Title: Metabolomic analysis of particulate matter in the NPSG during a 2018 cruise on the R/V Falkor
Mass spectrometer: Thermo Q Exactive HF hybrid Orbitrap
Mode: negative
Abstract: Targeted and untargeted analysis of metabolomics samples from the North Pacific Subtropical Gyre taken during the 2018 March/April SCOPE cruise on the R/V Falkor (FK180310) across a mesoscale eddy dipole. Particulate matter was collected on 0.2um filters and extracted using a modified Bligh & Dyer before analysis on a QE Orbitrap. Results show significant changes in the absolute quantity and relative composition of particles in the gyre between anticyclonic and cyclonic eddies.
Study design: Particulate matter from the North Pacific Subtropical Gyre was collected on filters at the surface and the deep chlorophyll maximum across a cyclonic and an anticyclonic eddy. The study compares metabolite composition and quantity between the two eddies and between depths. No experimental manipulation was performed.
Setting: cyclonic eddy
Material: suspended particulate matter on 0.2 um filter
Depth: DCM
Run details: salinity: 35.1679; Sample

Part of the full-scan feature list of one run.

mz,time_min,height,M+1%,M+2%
75.993,3.71,9.4e4,-,-
418.866,3.71,8.6e4,-,-
311.169,3.72,1.2e5,-,-
220.179,3.72,9.8e4,-,-
249.098,3.72,8.9e4,-,-
60.967,3.74,5.8e5,-,-
114.935,3.74,4.5e5,-,-
116.933,3.74,2.7e5,-,-
60.974,3.74,1.5e5,-,-
290.133,3.74,1.1e5,-,-
405.214,3.74,9.8e4,-,-
215.165,3.74,9.7e4,-,-
235.082,3.75,1.3e5,-,-
157.086,3.75,1.3e5,-,-
331.140,3.75,1.3e5,-,-
283.119,3.75,1.1e5,-,-
285.135,3.75,9.8e4,-,-
203.056,3.75,8.5e4,-,-
134.046,3.77,3.6e5,-,-
347.886,3.77,1.6e5,-,-
373.187,3.77,1.3e5,-,-
299.150,3.77,1.3e5,-,-
243.087,3.77,1.1e5,-,-
244.906,3.77,1.0e5,-,-
225.113,3.77,9.3e4,-,-
76.990,3.78,1.4e5,-,-
329.161,3.78,1.3e5,-,-
277.166,3.78,1.2e5,-,-
200.173,3.78,1.2e5,-,-
152.038,3.78,1.2e5,-,-
359.171,3.78,1.0e5,-,-
120.056,3.80,5.8e5,-,-
105.045,3.80,5.6e5,-,-
92.024,3.80,4.7e5,-,-
131.035,3.80,4.6e5,-,-
121.051,3.80,4.2e5,-,-
65.013,3.80,4.1e5,-,-
171.067,3.80,3.7e5,-,-
68.013,3.80,3.7e5,-,-
65.997,3.80,3.3e5,-,-
134.035,3.80,3.1e5,-,-
107.024,3.80,3.0e5,-,-
186.078,3.80,2.3e5,-,-
110.035,3.80,2.2e5,-,-
96.056,3.80,1.8e5,-,-
100.039,3.80,1.2e5,-,-
61.010,3.80,1.2e5,-,-
61.027,3.81,2.7e5,-,-
119.034,3.81,1.6e5,-,-
205.159,3.81,1.1e5,-,-
612.798,3.81,9.8e4,-,-
260.122,3.81,9.1e4,-,-
189.113,3.83,1.3e5,-,-
111.019,3.83,1.2e5,-,-
169.086,3.83,1.0e5,-,-
349.188,3.83,9.1e4,-,-
124.051,3.84,1.9e5,-,-
312.902,3.84,1.7e5,-,-
137.044,3.84,1.4e5,-,-
185.118,3.84,1.1e5,-,-
213.113,3.84,1.0e5,-,-
107.043,3.86,2.4e5,-,-
156.942,3.86,9.2e4,-,-
89.023,3.87,1.0e5,-,-
61.009,3.89,1.9e5,-,-
166.050,3.89,1.3e5,-,-
117.091,3.89,1.2e5,-,-
199.134,3.89,1.2e5,-,-
250.921,3.90,1.0e5,-,-
115.039,3.92,2.2e5,-,-
375.203,3.94,1.4e5,-,-
64.000,3.94,1.3e5,-,-
405.213,3.94,1.2e5,-,-
125.060,3.94,1.1e5,-,-
103.039,3.94,1.0e5,-,-
123.044,3.94,9.2e4,-,-
260.123,3.97,9.8e4,-,-
100.039,3.97,7.8e4,-,-
60.870,3.98,5.2e5,-,-
203.092,3.98,4.6e5,-,-
93.000,3.98,2.4e5,-,-
206.950,3.98,8.1e4,-,-
96.987,4.00,1.6e5,-,-
119.034,4.00,1.2e5,-,-
345.156,4.00,1.1e5,-,-
60.016,4.01,1.2e5,-,-
373.187,4.01,1.1e5,-,-
217.072,4.01,1.1e5,-,-
120.056,4.03,4.2e5,-,-
130.040,4.03,3.7e5,-,-
146.071,4.03,1.7e5,-,-
107.024,4.03,1.6e5,-,-
110.035,4.03,1.5e5,-,-
363.166,4.03,1.4e5,-,-
137.035,4.04,1.2e5,-,-
61.003,4.06,3.3e5,-,-
83.049,4.06,1.6e5,-,-
117.055,4.06,1.2e5,-,-
325.185,4.06,1.1e5,-,-
227.354,4.07,1.6e5,-,-
129.055,4.09,4.8e5,-,-
171.067,4.09,2.7e5,-,-
84.008,4.09,1.7e5,-,-
311.169,4.09,1.0e5,-,-
131.035,4.10,3.6e5,-,-
118.040,4.10,3.5e5,-,-
147.066,4.10,2.1e5,-,-
186.078,4.10,1.9e5,-,-
101.023,4.10,1.6e5,-,-
193.066,4.10,8.9e4,-,-
111.019,4.10,8.5e4,-,-
89.023,4.10,8.1e4,-,-
60.967,4.12,6.9e5,-,-
389.182,4.12,1.2e5,-,-
283.119,4.12,8.5e4,-,-
60.974,4.13,1.8e5,-,-
154.946,4.13,1.5e5,-,-
215.165,4.13,1.2e5,-,-
76.990,4.13,1.2e5,-,-
249.098,4.13,1.1e5,-,-
125.060,4.15,1.2e5,-,-
312.902,4.15,1.1e5,-,-
60.981,4.18,6.6e5,-,-
61.017,4.18,5.6e5,-,-
71.013,4.20,3.3e5,-,-
61.009,4.21,2.0e5,-,-
60.977,4.21,1.9e5,-,-
92.024,4.23,5.6e5,-,-
82.040,4.23,5.3e5,-,-
68.013,4.23,5.0e5,-,-
82.029,4.23,5.0e5,-,-
134.035,4.23,4.6e5,-,-
105.045,4.23,4.1e5,-,-
81.045,4.23,4.1e5,-,-
136.051,4.23,3.9e5,-,-
65.997,4.23,3.7e5,-,-
111.055,4.23,3.1e5,-,-
110.035,4.23,2.5e5,-,-
99.019,4.23,2.0e5,-,-
138.066,4.23,1.9e5,-,-
137.035,4.23,1.4e5,-,-
147.066,4.23,1.4e5,-,-
299.150,4.23,1.2e5,-,-
229.144,4.23,1.2e5,-,-
178.080,4.23,1.0e5,-,-
117.091,4.23,1.0e5,-,-
189.113,4.24,9.3e4,-,-
156.942,4.24,8.0e4,-,-
391.198,4.26,2.2e5,-,-
227.357,4.26,2.0e5,-,-
194.905,4.26,1.8e5,-,-
199.097,4.26,1.4e5,-,-
61.004,4.27,2.1e5,-,-
146.072,4.27,1.8e5,-,-
144.056,4.27,1.6e5,-,-
275.150,4.27,1.5e5,-,-
268.925,4.27,1.3e5,-,-
347.886,4.27,1.1e5,-,-
127.075,4.27,8.3e4,-,-
227.129,4.29,2.0e5,-,-
103.039,4.29,1.3e5,-,-
239.140,4.29,1.0e5,-,-
345.156,4.29,9.7e4,-,-
61.027,4.30,2.9e5,-,-
101.035,4.30,1.5e5,-,-
329.161,4.30,1.1e5,-,-
171.067,4.34,2.4e5,-,-
114.019,4.34,1.9e5,-,-
93.008,4.34,1.4e5,-,-
111.019,4.34,1.4e5,-,-
311.169,4.34,1.3e5,-,-
96.008,4.34,1.1e5,-,-
373.187,4.34,9.9e4,-,-
185.154,4.35,2.5e5,-,-
260.122,4.35,1.0e5,-,-
116.959,4.35,9.0e4,-,-
61.027,4.37,2.4e5,-,-
319.140,4.37,1.5e5,-,-
124.998,4.37,1.2e5,-,-
172.062,4.37,7.5e4,-,-
60.870,4.38,6.4e5,-,-
75.008,4.38,1.8e5,-,-
186.078,4.38,1.8e5,-,-
278.133,4.38,1.2e5,-,-
96.987,4.38,1.0e5,-,-
172.957,4.41,3.2e5,-,-
247.119,4.41,1.7e5,-,-
257.140,4.41,1.3e5,-,-
217.072,4.41,1.2e5,-,-
95.024,4.43,1.0e5,-,-
325.185,4.43,9.1e4,-,-
303.145,4.44,1.4e5,-,-
235.082,4.44,1.2e5,-,-
227.353,4.46,2.1e5,-,-
76.990,4.46,1.5e5,-,-
60.979,4.46,1.4e5,-,-
114.935,4.48,5.3e5,-,-
193.066,4.48,9.9e4,-,-
198.078,4.48,7.4e4,-,-
285.135,4.49,1.3e5,-,-
